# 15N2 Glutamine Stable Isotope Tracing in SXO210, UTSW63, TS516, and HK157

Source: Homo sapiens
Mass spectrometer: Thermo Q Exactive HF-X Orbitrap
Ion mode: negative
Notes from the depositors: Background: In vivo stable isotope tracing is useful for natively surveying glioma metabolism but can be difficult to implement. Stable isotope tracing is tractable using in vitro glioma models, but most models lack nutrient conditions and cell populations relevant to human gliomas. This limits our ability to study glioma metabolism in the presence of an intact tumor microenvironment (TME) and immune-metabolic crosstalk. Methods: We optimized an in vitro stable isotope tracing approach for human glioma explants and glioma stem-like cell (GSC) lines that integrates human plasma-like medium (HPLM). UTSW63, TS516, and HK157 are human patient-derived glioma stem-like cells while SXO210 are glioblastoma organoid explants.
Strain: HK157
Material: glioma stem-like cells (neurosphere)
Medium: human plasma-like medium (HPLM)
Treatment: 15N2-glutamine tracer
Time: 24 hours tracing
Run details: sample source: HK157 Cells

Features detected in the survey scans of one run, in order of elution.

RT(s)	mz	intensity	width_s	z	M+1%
304	191.082	4.6e4	8	-	-
305	166.054	7.4e5	39	-	-
305	270.101	3.1e5	173	1	14
305	180.952	1.2e5	70	-	-
305	238.910	6.8e4	75	-	-
305	222.885	4.6e4	95	-	-
307	128.010	3.6e5	111	-	-
307	230.045	2.1e5	81	-	-
307	164.978	6.2e4	67	-	-
307	100.985	5.6e4	74	-	-
307	178.934	5.0e4	34	-	-
308	122.022	7.5e4	63	-	-
308	168.050	4.1e4	35	-	-
308	101.080	4.0e4	26	-	-
308	73.018	3.9e4	22	-	-
308	304.888	3.8e4	48	-	-
309	115.040	3.0e5	22	1	6
309	384.829	9.0e4	34	-	-
310	202.037	1.7e5	108	-	-
310	181.015	1.5e5	41	-	-
310	248.057	8.8e4	81	-	-
310	384.986	6.9e4	27	-	-
310	278.903	5.0e4	55	-	-
310	222.942	3.6e4	75	-	-
311	270.942	9.4e4	47	-	-
311	239.113	3.7e4	8	-	-
311	138.002	3.4e4	13	-	-
312	384.959	8.9e4	6	-	-
312	137.996	6.2e4	69	-	-
312	314.927	4.7e4	31	-	-
312	330.901	3.5e4	95	-	-
314	72.993	6.1e5	12	-	-
314	342.882	8.5e4	69	-	-
315	172.098	1.1e5	7	-	-
315	224.856	6.2e4	16	-	-
316	229.113	9.4e4	23	-	-
316	118.918	5.4e4	21	-	-
316	135.986	3.8e4	20	-	-
317	226.083	1.0e5	9	-	-
317	424.886	5.9e4	47	-	-
